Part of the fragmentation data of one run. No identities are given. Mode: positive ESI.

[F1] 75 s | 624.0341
624.0386  7%
622.0295  100%
558.0153  9%
540.0054  17%
477.9910  7%
475.9954  6%
455.9905  8%
393.9666  7%
332.9489  6%
331.9556  8%
292.9319  5%
268.9227  5%
267.9375  5%
248.9783  5%

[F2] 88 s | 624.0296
624.0292  4%
622.0300  100%
560.0326  3%
558.0161  5%
540.0055  11%
477.9857  6%
475.9927  6%
455.9894  8%
416.9601  4%
413.9790  3%
393.9746  9%
329.9582  5%
269.9297  3%
267.9438  4%

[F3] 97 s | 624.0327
622.0294  100%
540.0011  21%
475.9943  8%
455.9895  9%
415.9748  6%
413.9817  5%
395.9692  6%
393.9703  12%
351.9572  6%
349.9734  5%
331.9513  8%
329.9613  5%
287.9452  6%
269.9364  6%

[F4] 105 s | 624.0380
622.0306  100%
558.0129  8%
540.0022  26%
477.9853  7%
475.9942  7%
455.9806  7%
411.9826  5%
393.9669  7%
352.9433  5%
351.9554  7%
336.9439  5%
333.9511  5%
331.9497  5%
267.9415  5%

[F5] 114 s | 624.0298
622.0294  100%
558.0159  13%
540.0048  17%
475.9973  10%
455.9864  4%
414.9646  4%
413.9698  5%
354.9606  4%
351.9580  5%
331.9532  6%
329.9572  4%
290.9295  4%
289.9419  5%
247.9302  4%

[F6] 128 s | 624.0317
624.0387  5%
622.0292  100%
558.0139  13%
541.0201  5%
540.0076  19%
477.9910  8%
475.9949  15%
413.9731  5%
393.9720  6%
352.9395  6%
287.9453  6%
269.9396  5%
248.9789  7%
243.9428  5%

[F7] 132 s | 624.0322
622.0287  100%
540.9924  4%
540.0027  10%
520.0030  4%
477.9876  13%
475.9907  6%
455.9882  14%
415.9718  6%
413.9827  6%
393.9704  6%
351.9549  5%
333.9476  5%
311.9496  5%
292.9203  4%

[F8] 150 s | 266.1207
266.1204  100%
250.1245  8%
206.1022  5%
204.9612  6%
139.0420  4%
128.0638  4%
105.0693  10%

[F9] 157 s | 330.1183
330.1173  100%
328.1202  7%
251.1334  7%
250.1266  28%
194.0576  9%
181.0918  8%
169.0646  5%
166.0686  13%
149.0421  6%
140.0536  14%
134.0941  7%
117.0701  7%
115.0530  5%
97.0117  9%

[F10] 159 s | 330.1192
330.1184  100%
314.1025  8%
312.1007  5%
292.1016  6%
250.1252  19%
239.0943  6%
222.1300  5%
166.0659  11%
152.0550  17%
151.0591  7%
140.0523  6%
135.0826  5%
117.0683  5%
114.0376  4%

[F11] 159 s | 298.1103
298.1089  59%
296.1316  100%
282.0720  7%
280.0972  17%
279.1269  7%
278.1228  26%
267.1198  8%
224.1117  16%
222.0945  8%
221.1138  7%
153.0543  7%
140.0538  11%
134.0956  8%
97.0117  8%

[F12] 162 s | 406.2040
406.2032  100%
390.2084  11%
390.1710  10%
305.1444  13%
224.1103  13%
222.0954  11%
204.0828  11%
174.1110  9%
166.0662  11%
152.0513  10%
141.0361  11%
135.0804  11%
107.0842  9%
97.0095  12%

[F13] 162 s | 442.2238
442.2233  100%
440.2073  49%
427.2263  18%
426.2278  27%
424.2124  41%
422.2007  15%
410.2004  18%
368.1886  46%
350.1815  22%
336.1609  26%
224.1110  25%
166.0680  18%
140.0514  57%
129.0674  15%

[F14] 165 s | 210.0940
210.0948  100%
208.0761  8%
153.0921  8%
153.0552  6%
152.0801  7%
152.0516  10%
147.0786  8%
137.0583  7%
133.1005  6%
129.0335  7%
121.0613  6%
109.0666  7%
104.0477  6%
95.0483  8%

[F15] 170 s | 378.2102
376.2326  100%
361.2024  4%
360.1994  22%
359.2218  3%
358.2198  18%
344.2039  6%
342.1886  4%
152.0529  2%
140.0525  4%
97.0107  8%

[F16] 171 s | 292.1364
292.1362  100%
257.0815  9%
249.1440  9%
178.0717  11%
168.0458  52%
166.0699  10%
140.0524  21%
137.0584  8%
137.0362  11%
133.0641  14%
125.0593  10%
99.0284  9%
97.0100  9%
91.0554  9%

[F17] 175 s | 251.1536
251.1543  62%
236.0744  100%
218.0637  36%
208.0788  67%
184.0431  15%
180.0831  7%
177.0921  8%
166.0323  20%
154.0686  13%
153.0594  12%
152.0518  6%
138.0374  17%
109.0082  5%
105.0693  14%

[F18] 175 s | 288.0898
288.0910  22%
215.0553  4%
214.0519  18%
209.1165  3%
170.0432  9%
169.0500  10%
168.0477  100%
153.0610  5%
153.0247  4%
127.0092  3%
126.0019  4%
125.0352  4%
123.1175  3%
105.0692  3%

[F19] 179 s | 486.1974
486.1989  100%
484.1807  11%
408.2146  13%
358.1817  12%
250.1266  39%
224.1091  11%
208.0813  11%
184.0434  10%
180.0857  9%
168.0481  35%
166.0683  19%
152.0517  13%
141.0600  10%
129.0686  12%

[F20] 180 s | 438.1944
424.2158  100%
422.1993  22%
420.1843  21%
406.2032  17%
404.1885  16%
372.1994  24%
276.1051  18%
208.0785  34%
194.0631  18%
168.0471  25%
166.0683  30%
153.0603  26%
152.0535  58%
140.0537  19%

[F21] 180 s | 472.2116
472.2169  100%
470.2022  11%
456.2052  9%
390.2068  12%
376.2279  13%
374.2153  13%
342.1202  10%
238.0866  12%
208.0802  11%
181.0918  11%
168.0469  63%
166.0676  20%
153.0600  20%
152.0525  22%

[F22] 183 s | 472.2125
472.2177  100%
470.2036  29%
391.2138  12%
390.2103  49%
376.2303  14%
342.1184  12%
224.1092  10%
208.0778  11%
181.0916  12%
168.0477  49%
166.0678  25%
153.0599  13%
152.0520  14%
140.0525  11%

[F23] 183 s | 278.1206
278.1201  35%
276.0687  100%
262.0907  7%
260.1116  9%
249.0760  9%
234.0925  7%
188.0322  7%
176.0524  15%
175.1130  8%
171.1195  9%
152.0512  10%
145.0997  7%
138.0269  14%
137.0237  88%

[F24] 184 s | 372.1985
372.1992  100%
370.1748  14%
358.1863  13%
357.2018  15%
356.1670  12%
344.1981  14%
342.1855  15%
324.1821  19%
220.0786  13%
192.0820  16%
152.0528  23%
145.0966  13%
143.0850  13%
117.0688  14%

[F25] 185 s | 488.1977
488.1976  17%
486.2364  9%
486.1896  29%
485.1865  18%
470.2032  10%
376.2273  8%
238.0872  11%
208.0778  9%
184.0426  8%
180.0487  9%
169.0531  19%
168.0471  100%
166.0706  12%
152.0529  14%

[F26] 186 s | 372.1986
372.1971  100%
356.1751  17%
344.2037  25%
321.2038  17%
192.0829  21%
173.0972  19%
165.1267  15%
165.0966  19%
163.1073  15%
153.0594  15%
145.1007  19%
121.0619  17%
117.0667  20%
107.0501  15%

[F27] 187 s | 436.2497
436.2516  42%
420.1845  10%
418.2394  9%
377.2341  16%
376.2307  100%
358.2198  30%
318.1159  7%
278.1212  9%
194.0626  7%
169.0554  7%
168.0478  18%
166.0683  6%
153.0605  8%
152.0524  15%

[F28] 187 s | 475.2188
475.2174  3%
473.2052  6%
472.2027  14%
456.2054  7%
184.0417  3%
180.0838  3%
170.0440  5%
169.0511  10%
168.0477  100%
166.0682  3%
166.0311  3%
153.0234  3%
152.0527  4%
126.0002  3%

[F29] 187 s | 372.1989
372.1985  100%
357.1718  54%
356.1700  65%
344.2021  68%
342.1908  55%
340.1743  49%
320.1292  46%
204.0856  44%
169.0994  45%
168.0471  44%
166.0664  71%
152.0544  71%
143.0832  63%
131.0848  58%

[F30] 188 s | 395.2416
395.2416  17%
393.2284  100%
392.2247  22%
377.2321  12%
376.2288  31%
375.2173  21%
374.2142  7%
358.2176  6%
321.1695  4%
161.0951  6%
157.1001  7%
152.0521  4%
140.0526  6%
105.0717  6%

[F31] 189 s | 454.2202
454.2224  8%
440.2072  7%
390.2098  18%
358.1822  6%
220.0786  6%
208.0788  13%
194.0627  7%
184.0426  6%
182.0616  7%
180.0476  7%
169.0535  12%
168.0478  100%
153.0593  7%
152.0520  18%

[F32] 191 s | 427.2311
425.2180  57%
408.2129  49%
407.2078  79%
406.2026  51%
390.1963  43%
389.1971  100%
388.1935  61%
357.1713  39%
224.1092  86%
167.0722  30%
166.0681  94%
153.0590  39%
152.0529  58%
140.0525  49%

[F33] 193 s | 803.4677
803.4669  100%
801.4538  49%
394.2399  53%
392.2242  44%
377.2325  28%
376.2291  86%
375.2191  24%
374.2134  64%
360.1976  18%
358.2230  39%
344.2033  41%
328.2067  23%
166.0683  28%
140.0528  33%

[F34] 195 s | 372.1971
359.2214  4%
358.2202  100%
357.2045  4%
356.2040  17%
326.1913  6%
324.1711  5%
274.1620  11%
220.0769  3%
166.0689  4%
155.0856  3%
151.0583  3%
143.0863  3%
140.0516  3%
105.0700  4%

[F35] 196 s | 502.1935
502.1937  79%
486.1842  17%
485.1847  26%
484.1849  100%
466.1687  13%
452.1556  16%
404.1890  16%
354.1531  27%
208.0784  46%
194.0609  21%
168.0479  44%
166.0672  12%
153.0599  11%
152.0525  36%

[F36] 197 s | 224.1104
224.1103  100%
210.0125  9%
209.0118  13%
208.0830  12%
207.1373  10%
194.0950  9%
178.0676  11%
166.0701  15%
165.1268  12%
163.1121  11%
140.0535  8%
135.0826  12%
123.0814  8%
114.0339  12%

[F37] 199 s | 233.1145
233.1157  51%
216.1367  9%
208.0727  5%
206.1518  7%
177.0908  6%
163.0740  5%
160.0746  10%
158.1536  100%
145.1003  4%
135.0835  5%
128.0537  4%
115.0507  4%
109.0624  4%
102.0908  14%

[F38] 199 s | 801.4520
801.4553  91%
799.4357  30%
422.1991  29%
408.2210  100%
394.2373  40%
392.2231  46%
376.2280  78%
375.2215  90%
374.2132  95%
360.2000  35%
358.1861  29%
344.2044  35%
263.1325  48%
166.0683  57%

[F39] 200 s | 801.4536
801.4536  46%
410.2292  23%
409.2207  32%
408.2200  100%
394.2401  28%
392.2243  33%
390.2106  23%
376.2271  66%
375.2215  41%
374.2137  29%
358.2188  21%
358.1821  21%
344.2043  27%
263.1347  27%

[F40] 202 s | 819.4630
819.4664  100%
817.4504  48%
430.2001  100%
416.2207  68%
414.2075  33%
408.2217  39%
392.2249  68%
390.2104  31%
376.2309  85%
374.2141  35%
358.2205  43%
344.2035  33%
262.1256  30%
168.0469  29%

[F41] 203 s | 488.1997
488.1962  16%
486.1969  10%
438.1763  4%
220.0804  4%
184.0421  4%
169.0512  12%
168.0473  100%
161.0947  4%
156.0470  11%
154.0674  4%
153.0242  4%
152.0523  11%
127.0077  4%
126.0011  4%

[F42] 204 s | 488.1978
488.1961  14%
486.1988  14%
252.0701  4%
220.0785  3%
208.0787  8%
194.0622  5%
184.0427  4%
182.0631  4%
180.0474  5%
178.0685  6%
170.0445  7%
169.0507  12%
168.0477  100%
152.0527  9%

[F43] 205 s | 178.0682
163.1095  88%
161.1314  64%
159.0808  54%
153.1280  50%
145.0994  29%
137.0957  28%
135.1181  71%
121.1011  61%
121.0643  33%
119.0864  78%
116.0070  39%
109.0677  29%
107.0840  100%
101.0033  65%

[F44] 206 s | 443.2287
424.2137  30%
408.2204  46%
390.2095  69%
374.2143  29%
356.2040  44%
260.1093  44%
224.1103  74%
222.0937  37%
179.0740  39%
178.0684  100%
168.0478  48%
166.0677  50%
153.0597  43%
152.0524  56%

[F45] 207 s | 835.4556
835.4506  12%
833.4368  9%
431.2055  18%
430.2024  100%
425.2169  6%
424.2144  11%
408.2201  9%
392.2220  5%
376.2293  8%
374.2130  6%
238.0874  9%
224.1125  7%
168.0474  5%
152.0515  10%

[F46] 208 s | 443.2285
424.2111  18%
408.2205  29%
390.2098  30%
356.2030  27%
260.1106  21%
225.1134  50%
224.1098  100%
222.0933  21%
178.0685  65%
169.0516  23%
168.0477  61%
166.0684  40%
153.0595  26%
152.0527  47%

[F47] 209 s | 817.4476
817.4484  76%
815.4320  35%
430.2030  47%
424.2130  81%
408.2183  35%
392.2250  42%
390.2087  44%
376.2289  100%
375.2222  62%
374.2119  43%
358.2210  42%
263.1346  36%
238.0908  48%
166.0680  38%

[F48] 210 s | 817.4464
817.4499  89%
815.4327  36%
430.1980  41%
424.2161  95%
408.2176  35%
392.2222  64%
390.2114  33%
377.2323  44%
376.2281  100%
375.2195  61%
374.2130  62%
238.0886  34%
166.0665  57%
152.0522  41%

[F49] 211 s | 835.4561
835.4565  13%
833.4394  7%
432.2062  6%
431.2046  27%
430.2017  100%
425.2202  6%
424.2146  15%
408.2188  9%
376.2292  11%
238.0902  7%
224.1102  7%
220.0790  8%
166.0665  6%
152.0519  7%

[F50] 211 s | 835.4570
835.4552  15%
833.4371  11%
431.2045  20%
430.2025  100%
425.2135  8%
424.2130  19%
392.2248  9%
390.2091  11%
376.2306  13%
238.0891  9%
224.1089  8%
220.0796  11%
168.0475  9%
152.0519  9%

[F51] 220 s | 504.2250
504.2253  14%
361.1136  6%
360.1089  23%
242.0832  6%
210.0941  4%
208.0768  8%
196.0772  11%
194.0989  5%
170.0436  5%
169.0502  9%
168.0482  100%
166.0667  5%
154.0659  6%
152.0521  9%

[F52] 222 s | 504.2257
504.2253  15%
360.1111  9%
314.1055  4%
242.0847  10%
224.1102  4%
210.0952  7%
208.0796  3%
196.0789  7%
194.0993  5%
180.0488  3%
170.0432  5%
169.0498  10%
168.0476  100%
152.0513  5%

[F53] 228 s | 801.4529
801.4535  100%
799.4348  41%
462.1915  19%
440.2089  24%
392.2254  27%
377.2370  18%
376.2295  23%
374.2139  15%
280.1362  19%
250.1227  15%
224.1104  36%
190.0296  18%
166.0669  26%
100.0773  14%

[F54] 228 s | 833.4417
833.4485  36%
444.1802  21%
441.2134  23%
440.2097  100%
424.2137  21%
406.2000  19%
392.2273  27%
390.2090  21%
388.1916  19%
376.2346  28%
238.0918  42%
224.1112  22%
220.0790  37%
168.0475  29%

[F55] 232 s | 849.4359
849.4375  12%
456.2044  36%
444.1786  15%
441.2112  18%
440.2105  100%
438.1938  21%
437.1932  24%
428.1838  15%
414.2085  14%
238.0889  36%
220.0777  28%
190.0677  13%
168.0472  61%
152.0524  23%

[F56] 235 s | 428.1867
428.1850  100%
426.2117  18%
425.2156  14%
410.1846  11%
392.2058  19%
391.2120  13%
340.1713  12%
238.0883  11%
208.0754  10%
180.0839  13%
168.0507  10%
153.0580  13%
115.0530  10%
107.0462  13%

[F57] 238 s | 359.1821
359.1840  100%
341.2032  12%
327.1909  8%
215.1095  9%
191.1448  10%
179.1038  12%
175.1061  8%
157.1001  12%
145.0636  8%
125.0592  9%
123.0785  9%
121.0635  10%
119.0854  10%
109.0645  8%

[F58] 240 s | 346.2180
346.2203  100%
271.1314  17%
217.1201  13%
197.0971  11%
168.0476  9%
166.0689  9%
163.1124  9%
160.1191  8%
159.1194  10%
147.1172  8%
145.1028  11%
143.0848  13%
133.0676  8%
105.0682  10%

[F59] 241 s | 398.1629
398.1626  27%
194.0625  5%
182.0583  4%
170.0428  12%
169.0506  17%
168.0475  100%
166.0677  6%
163.0731  4%
153.0224  5%
152.0503  5%
131.0870  4%
129.0679  6%
126.0008  8%
123.1157  4%

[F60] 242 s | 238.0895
238.0887  7%
220.0775  5%
197.1316  4%
164.0425  13%
163.0388  100%
161.0974  4%
152.0545  3%
150.0265  7%
149.0234  50%
135.0430  8%
134.9763  3%
134.0285  4%
133.0283  18%
121.0306  5%

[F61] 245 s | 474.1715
474.1689  51%
472.2424  30%
239.0886  20%
238.0898  90%
220.0789  100%
208.0791  16%
190.0684  24%
182.0635  26%
180.0479  19%
169.0554  37%
168.0458  87%
153.0594  18%
152.0521  65%
119.0722  16%

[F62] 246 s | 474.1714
474.1705  41%
292.1030  18%
238.0901  100%
220.0790  63%
194.0632  16%
190.0672  32%
182.0634  31%
180.0488  14%
178.0682  15%
169.0555  35%
168.0475  66%
154.0665  16%
153.0588  21%
152.0526  84%

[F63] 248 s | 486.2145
486.2214  11%
484.1994  9%
342.1016  15%
273.1433  10%
237.0745  9%
236.0715  19%
218.0622  12%
208.0811  11%
196.0797  10%
194.0650  13%
184.0418  18%
169.0488  20%
168.0472  100%
109.0650  11%

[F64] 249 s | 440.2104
440.2100  27%
438.1953  19%
238.0893  12%
190.0704  6%
184.0421  18%
170.0473  7%
169.0542  29%
168.0476  100%
166.0319  9%
161.0953  8%
153.0592  8%
152.0527  12%
138.0370  7%
107.0494  9%

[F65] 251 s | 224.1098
224.1105  100%
222.0950  10%
208.0803  8%
187.1521  9%
178.0699  9%
176.0575  11%
161.1319  11%
154.0684  10%
153.0611  11%
140.0525  8%
133.1030  13%
125.0426  11%
109.0643  10%
97.0140  11%

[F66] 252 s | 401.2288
401.2284  100%
386.1810  44%
376.2292  23%
372.1608  50%
341.2050  32%
330.1123  22%
220.0766  27%
184.0415  36%
180.0477  23%
168.0450  34%
166.0677  40%
166.0304  23%
153.0650  24%
152.0519  25%

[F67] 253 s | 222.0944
222.0943  100%
194.0972  27%
192.0843  28%
175.1468  54%
167.1058  42%
166.0649  28%
161.1303  42%
152.0742  42%
152.0509  34%
151.0758  33%
147.1152  42%
119.0843  57%
109.0627  33%
97.0102  42%

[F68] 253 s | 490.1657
490.1637  9%
254.0861  7%
218.0640  6%
184.0422  5%
180.0839  5%
178.0636  5%
169.0513  11%
168.0470  100%
166.0705  6%
153.0582  6%
153.0250  8%
152.0551  5%
140.0516  6%
126.0011  7%

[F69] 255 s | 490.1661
490.1688  6%
382.2304  5%
287.1651  5%
254.0836  5%
238.0847  5%
237.0841  6%
220.0822  6%
208.0771  8%
180.0497  6%
169.0511  16%
168.0474  100%
153.0240  10%
152.0531  16%
123.0790  9%

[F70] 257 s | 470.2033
470.2037  100%
441.1985  10%
440.1929  41%
436.1975  9%
374.2133  13%
340.1001  16%
260.1118  12%
218.1005  12%
180.0784  10%
179.0750  41%
178.0670  28%
168.0485  23%
164.0536  9%
153.0603  14%

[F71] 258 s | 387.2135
372.1978  60%
358.1849  54%
340.1726  47%
322.1628  7%
272.1087  10%
220.0784  12%
216.0830  11%
192.0830  15%
179.0733  18%
178.0686  100%
166.0683  8%
164.0536  9%
152.0531  18%
97.0098  19%

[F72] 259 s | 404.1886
404.1891  45%
402.2304  25%
390.2103  69%
388.1918  78%
386.1751  26%
372.1971  33%
356.2030  43%
260.1090  61%
222.0938  50%
204.0838  65%
194.0636  26%
178.0671  100%
166.0674  25%
152.0523  55%

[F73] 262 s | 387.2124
387.2128  19%
385.2345  13%
374.2165  14%
372.1992  69%
358.1822  35%
340.1722  76%
322.1639  20%
286.1261  22%
220.0787  21%
216.0837  15%
192.0841  16%
179.0756  19%
178.0679  100%
152.0522  34%

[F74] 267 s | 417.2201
402.1726  100%
370.1471  36%
236.0745  23%
224.1101  15%
222.0566  36%
218.0614  17%
184.0421  84%
168.0462  25%
166.0679  31%
166.0315  40%
161.0956  59%
153.0602  18%
138.0359  20%
107.0500  19%

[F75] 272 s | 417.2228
402.1726  100%
400.1584  22%
384.1618  16%
370.1464  27%
352.1356  16%
278.1190  13%
222.0578  24%
184.0422  71%
168.0472  17%
166.0690  19%
166.0308  34%
161.0960  37%
152.0526  19%
138.0382  22%

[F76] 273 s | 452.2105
452.2119  10%
390.2107  12%
238.0894  21%
220.0784  21%
208.0780  21%
194.0627  15%
180.0464  12%
178.0703  12%
169.0527  14%
168.0477  100%
154.0658  9%
153.0588  20%
152.0521  45%
151.0441  11%

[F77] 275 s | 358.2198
358.2198  100%
328.1956  5%
327.1956  16%
326.1939  100%
181.0904  8%
180.0846  4%
169.1021  5%
166.0677  18%
152.0515  11%
148.1106  5%
140.0539  9%
131.0849  5%
117.0690  5%
105.0686  4%

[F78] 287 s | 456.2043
456.2032  11%
277.1383  16%
236.0753  26%
222.0957  28%
220.0762  12%
208.0801  12%
184.0458  13%
182.0616  14%
180.0461  14%
178.0679  13%
169.0516  12%
168.0472  100%
153.0595  18%
140.0521  11%

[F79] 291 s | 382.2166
382.2175  100%
343.2298  7%
339.1600  14%
325.2143  6%
289.2156  7%
285.2249  5%
225.1700  8%
201.0979  7%
182.1105  6%
173.1320  5%
168.0453  8%
135.1173  7%
135.0799  8%
119.0886  7%

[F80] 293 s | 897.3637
462.1769  13%
461.1781  20%
460.1753  100%
459.2330  7%
361.2302  5%
360.2329  5%
277.1404  9%
250.1237  5%
237.1065  25%
218.0253  16%
217.0914  5%
208.0751  5%
206.0258  10%
168.0488  5%

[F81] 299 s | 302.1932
302.1928  100%
255.2115  6%
181.0889  7%
173.1312  7%
171.1157  6%
166.0693  6%
161.1318  9%
152.0536  10%
145.0993  6%
144.0888  6%
133.1000  8%
127.0754  6%
121.1014  8%
105.0696  6%

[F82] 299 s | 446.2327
446.2333  100%
444.2343  4%
444.1798  14%
443.2771  4%
443.2366  6%
385.2391  5%
336.2271  6%
326.1069  4%
268.1624  4%
208.0794  6%
194.0677  4%
178.0664  5%
168.0477  13%
153.0597  4%

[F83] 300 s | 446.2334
446.2342  100%
444.1750  5%
366.2409  3%
352.2249  4%
336.2266  8%
268.1665  4%
188.1028  3%
174.0874  3%
169.0528  4%
168.0466  5%
154.0674  2%
153.0633  2%
152.0536  2%
123.0798  2%

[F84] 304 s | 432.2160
432.2164  66%
416.2238  12%
360.1094  11%
314.1078  12%
297.1356  11%
296.1315  16%
250.1245  15%
224.1116  14%
208.0797  21%
181.0935  12%
169.0538  14%
168.0469  100%
167.0404  11%
166.0678  34%

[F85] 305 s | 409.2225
409.2223  16%
248.1088  33%
204.0831  13%
178.0669  24%
170.0428  12%
169.0518  17%
168.0473  100%
166.0680  21%
164.0527  13%
161.0962  18%
154.0679  14%
153.0580  17%
152.0512  26%
99.0271  14%

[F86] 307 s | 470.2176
470.2158  11%
208.0772  8%
192.0866  9%
184.0410  9%
178.0683  7%
169.0993  7%
169.0496  16%
168.0471  100%
167.0373  8%
164.0493  10%
157.0973  8%
152.0528  10%
107.0827  9%
105.0696  8%

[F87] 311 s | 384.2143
384.2139  100%
376.2278  6%
309.2111  6%
307.1697  6%
290.1598  7%
199.0788  9%
187.1515  11%
173.1312  10%
163.0545  5%
162.0509  25%
147.0802  7%
143.0796  8%
129.0712  6%
117.0680  5%

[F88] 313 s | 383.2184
383.2179  100%
376.2469  6%
326.2125  6%
323.1965  9%
185.1354  9%
168.0477  12%
105.0721  12%

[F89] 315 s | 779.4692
403.2355  3%
402.2328  17%
401.2296  100%
399.2156  3%
385.2336  2%
341.2065  6%
326.2176  5%
325.2127  18%
324.2060  3%
323.2006  3%
309.1816  3%
254.1594  2%
241.1548  5%
166.0681  2%

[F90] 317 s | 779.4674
459.2356  8%
403.2141  9%
402.2356  38%
401.2290  100%
399.2140  6%
384.2229  6%
341.2068  12%
326.2128  7%
325.2112  28%
324.2016  9%
241.1558  6%
224.1111  11%
166.0674  10%
119.0828  6%

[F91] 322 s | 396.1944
396.1944  52%
394.1967  100%
296.2924  4%
181.0903  3%
180.0824  2%
166.0686  5%
152.0514  9%
148.1126  2%
145.1001  4%
143.0840  2%
140.0528  4%
134.0945  3%
119.0261  2%
117.0680  2%

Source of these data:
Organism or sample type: Cyanobacteria
Acquired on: maXis
Data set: Cyanobacteria Plate 32 33 34
Accession: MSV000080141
